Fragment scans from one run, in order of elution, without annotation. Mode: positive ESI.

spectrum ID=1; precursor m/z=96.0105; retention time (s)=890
n | mass/charge | rel. int.
1 | 96.0103 | 418
2 | 94.0120 | 1000
3 | 93.0191 | 924
4 | 90.0428 | 342
5 | 86.0077 | 899
END

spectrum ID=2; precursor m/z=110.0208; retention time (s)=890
n | mass/charge | rel. int.
1 | 105.0155 | 48
2 | 99.0146 | 381
3 | 98.0157 | 82
4 | 96.0107 | 626
5 | 88.0060 | 31
6 | 87.0057 | 1000
7 | 86.0080 | 90
8 | 78.0008 | 94
END

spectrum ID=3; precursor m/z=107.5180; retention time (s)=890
n | mass/charge | rel. int.
1 | 105.9532 | 53
2 | 105.0296 | 126
3 | 99.0141 | 120
4 | 97.9554 | 57
5 | 97.9416 | 46
6 | 96.0129 | 124
7 | 95.0122 | 497
8 | 93.0216 | 588
9 | 91.9140 | 48
10 | 87.0072 | 202
11 | 86.0083 | 1000
12 | 84.0172 | 184
13 | 77.0021 | 156
END

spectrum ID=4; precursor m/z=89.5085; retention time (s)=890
n | mass/charge | rel. int.
1 | 87.0057 | 1000
2 | 86.0089 | 92
3 | 78.0011 | 81
END

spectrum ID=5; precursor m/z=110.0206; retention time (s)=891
n | mass/charge | rel. int.
1 | 108.0188 | 38
2 | 105.0151 | 70
3 | 99.9489 | 35
4 | 99.0142 | 461
5 | 98.0154 | 91
6 | 97.0118 | 35
7 | 96.0106 | 695
8 | 95.0117 | 36
9 | 87.0056 | 1000
10 | 86.0081 | 83
11 | 78.0012 | 88
END

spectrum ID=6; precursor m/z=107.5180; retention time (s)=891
n | mass/charge | rel. int.
1 | 102.8704 | 83
2 | 102.0276 | 108
3 | 98.0119 | 86
4 | 96.0117 | 185
5 | 95.0108 | 1000
6 | 93.0219 | 853
7 | 87.0043 | 418
8 | 86.0081 | 938
9 | 84.0170 | 172
10 | 82.9668 | 55
11 | 81.9959 | 58
END

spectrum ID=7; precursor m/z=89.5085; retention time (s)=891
n | mass/charge | rel. int.
1 | 87.0055 | 1000
2 | 86.0078 | 101
3 | 78.0007 | 147
END

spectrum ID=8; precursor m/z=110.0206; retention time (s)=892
n | mass/charge | rel. int.
1 | 110.0206 | 39
2 | 108.0179 | 48
3 | 105.0162 | 89
4 | 99.9492 | 46
5 | 99.0142 | 448
6 | 98.0131 | 41
7 | 96.0103 | 743
8 | 95.0123 | 78
9 | 87.0057 | 1000
10 | 86.0087 | 83
11 | 78.0011 | 96
END

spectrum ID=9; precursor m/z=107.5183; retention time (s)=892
n | mass/charge | rel. int.
1 | 105.0295 | 106
2 | 101.0559 | 123
3 | 99.9548 | 137
4 | 99.0142 | 128
5 | 98.9502 | 57
6 | 98.0146 | 154
7 | 97.9551 | 410
8 | 97.0080 | 106
9 | 96.0163 | 216
10 | 95.1090 | 66
11 | 95.0136 | 723
12 | 94.0215 | 97
13 | 93.0210 | 1000
14 | 92.9498 | 101
15 | 90.9506 | 93
16 | 86.0071 | 696
17 | 84.0169 | 220
18 | 80.0109 | 53
19 | 77.0034 | 300
END

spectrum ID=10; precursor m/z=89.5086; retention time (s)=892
n | mass/charge | rel. int.
1 | 87.0058 | 1000
2 | 86.0084 | 145
3 | 78.0011 | 74
END

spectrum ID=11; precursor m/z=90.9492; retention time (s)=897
n | mass/charge | rel. int.
1 | 90.9493 | 113
2 | 87.0059 | 1000
3 | 78.0005 | 73
END

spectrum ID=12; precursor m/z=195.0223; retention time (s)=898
n | mass/charge | rel. int.
1 | 192.9778 | 367
2 | 188.9298 | 81
3 | 184.9943 | 58
4 | 174.9784 | 85
5 | 173.9838 | 348
6 | 171.9868 | 76
7 | 170.9715 | 92
8 | 166.9861 | 138
9 | 165.9860 | 52
10 | 164.9860 | 1000
11 | 156.9674 | 70
12 | 155.9738 | 203
13 | 154.9630 | 51
14 | 150.9681 | 203
15 | 148.9891 | 255
16 | 146.9744 | 135
17 | 142.9572 | 66
18 | 135.0472 | 52
19 | 133.9519 | 59
20 | 132.9568 | 89
21 | 131.9488 | 57
22 | 116.9667 | 76
23 | 112.9808 | 68
24 | 111.9889 | 59
25 | 107.0498 | 70
26 | 104.9499 | 62
27 | 100.9682 | 80
28 | 90.9493 | 257
END

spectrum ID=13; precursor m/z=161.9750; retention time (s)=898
n | mass/charge | rel. int.
1 | 159.9689 | 1000
2 | 149.9695 | 159
3 | 145.9418 | 152
4 | 143.0069 | 115
5 | 142.9645 | 107
6 | 141.9580 | 493
7 | 141.9346 | 130
8 | 140.9491 | 104
9 | 136.9558 | 182
10 | 135.1173 | 119
11 | 134.9754 | 111
12 | 133.0322 | 104
13 | 131.9752 | 322
14 | 131.0053 | 115
15 | 128.9466 | 196
16 | 126.0311 | 107
17 | 125.9671 | 107
18 | 120.9527 | 111
19 | 117.1579 | 159
20 | 116.9718 | 256
21 | 116.9311 | 107
22 | 115.9618 | 182
23 | 114.9678 | 122
24 | 113.9638 | 163
25 | 97.9692 | 244
26 | 96.9864 | 163
27 | 84.9618 | 256
28 | 84.9382 | 170
END

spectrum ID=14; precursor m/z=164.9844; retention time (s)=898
n | mass/charge | rel. int.
1 | 158.9605 | 77
2 | 152.9763 | 110
3 | 150.9702 | 69
4 | 148.0852 | 59
5 | 146.0215 | 125
6 | 145.9362 | 69
7 | 143.9994 | 110
8 | 140.9651 | 105
9 | 139.9644 | 94
10 | 131.9758 | 66
11 | 126.0319 | 97
12 | 125.9845 | 110
13 | 125.9603 | 105
14 | 123.0572 | 71
15 | 120.0845 | 173
16 | 118.9700 | 74
17 | 117.9372 | 89
18 | 117.0698 | 61
19 | 103.9584 | 74
20 | 102.9725 | 64
21 | 101.9490 | 59
22 | 99.9585 | 61
23 | 98.9577 | 61
24 | 97.0123 | 61
25 | 94.9434 | 61
26 | 91.0587 | 112
27 | 84.9608 | 1000
28 | 83.9326 | 59
END

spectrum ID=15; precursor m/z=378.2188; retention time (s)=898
n | mass/charge | rel. int.
1 | 357.1935 | 64
2 | 356.1955 | 64
3 | 355.1928 | 1000
4 | 354.1883 | 95
5 | 353.1784 | 185
6 | 337.2278 | 53
7 | 337.1819 | 112
8 | 335.1633 | 391
9 | 325.3958 | 57
10 | 314.1442 | 60
11 | 260.8584 | 64
12 | 249.9712 | 59
13 | 247.0301 | 53
14 | 238.9193 | 66
15 | 227.0638 | 53
16 | 223.8923 | 59
17 | 201.0330 | 59
18 | 177.0150 | 95
19 | 175.0184 | 101
20 | 161.9862 | 108
21 | 161.0056 | 95
22 | 139.9880 | 60
23 | 138.9841 | 99
24 | 130.9670 | 55
25 | 126.9725 | 59
26 | 100.9680 | 53
27 | 91.0567 | 102
28 | 90.9499 | 60
END

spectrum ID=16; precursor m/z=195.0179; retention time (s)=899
n | mass/charge | rel. int.
1 | 192.9807 | 268
2 | 183.9182 | 76
3 | 178.9677 | 56
4 | 174.9877 | 60
5 | 173.9847 | 451
6 | 172.9735 | 56
7 | 171.9890 | 104
8 | 166.9849 | 168
9 | 166.0347 | 59
10 | 165.9842 | 63
11 | 164.9842 | 1000
12 | 156.9693 | 59
13 | 155.9741 | 206
14 | 154.9675 | 98
15 | 152.9653 | 56
16 | 150.9678 | 171
17 | 148.9872 | 167
18 | 146.9747 | 104
19 | 135.0428 | 105
20 | 134.9729 | 77
21 | 132.9557 | 175
22 | 131.0024 | 64
23 | 129.9946 | 77
24 | 118.9443 | 62
25 | 116.9660 | 55
26 | 111.9844 | 67
27 | 107.0522 | 104
28 | 90.9486 | 118
END

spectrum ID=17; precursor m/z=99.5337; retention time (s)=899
n | mass/charge | rel. int.
1 | 97.0123 | 93
2 | 96.0114 | 553
3 | 95.0147 | 34
4 | 90.9498 | 132
5 | 88.0068 | 64
6 | 87.0061 | 1000
7 | 78.0012 | 88
END

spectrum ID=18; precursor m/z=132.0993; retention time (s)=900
n | mass/charge | rel. int.
1 | 132.1025 | 651
2 | 127.9698 | 70
3 | 122.0210 | 68
4 | 120.9472 | 57
5 | 120.0227 | 65
6 | 119.0167 | 52
7 | 116.9720 | 48
8 | 115.9665 | 78
9 | 113.9641 | 497
10 | 112.0289 | 268
11 | 108.9149 | 50
12 | 107.9522 | 44
13 | 107.0128 | 120
14 | 106.0170 | 107
15 | 104.0137 | 50
16 | 100.9425 | 52
17 | 99.0185 | 172
18 | 98.0095 | 68
19 | 97.0111 | 107
20 | 92.9029 | 57
21 | 90.9500 | 488
22 | 88.0058 | 74
23 | 87.1041 | 150
24 | 86.0984 | 1000
25 | 86.0172 | 74
26 | 82.9859 | 72
27 | 82.9370 | 78
28 | 74.9385 | 57
END

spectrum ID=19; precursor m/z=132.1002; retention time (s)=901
n | mass/charge | rel. int.
1 | 132.0977 | 57
2 | 130.1612 | 57
3 | 128.9568 | 57
4 | 126.9949 | 88
5 | 126.9662 | 76
6 | 124.9644 | 55
7 | 120.0249 | 62
8 | 119.0139 | 83
9 | 116.9701 | 152
10 | 115.9603 | 48
11 | 114.0244 | 76
12 | 113.9650 | 266
13 | 112.0280 | 78
14 | 112.0169 | 83
15 | 106.0176 | 59
16 | 102.9410 | 52
17 | 97.9539 | 55
18 | 97.0072 | 207
19 | 93.0229 | 102
20 | 92.9509 | 67
21 | 90.9459 | 185
22 | 90.9045 | 133
23 | 89.9405 | 57
24 | 87.1004 | 128
25 | 86.0972 | 1000
26 | 80.9971 | 55
27 | 78.9992 | 131
28 | 74.9376 | 116
END

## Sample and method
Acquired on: maXis
Study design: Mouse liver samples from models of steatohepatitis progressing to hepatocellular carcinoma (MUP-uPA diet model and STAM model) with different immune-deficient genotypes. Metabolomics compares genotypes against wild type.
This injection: run type: blank
Title: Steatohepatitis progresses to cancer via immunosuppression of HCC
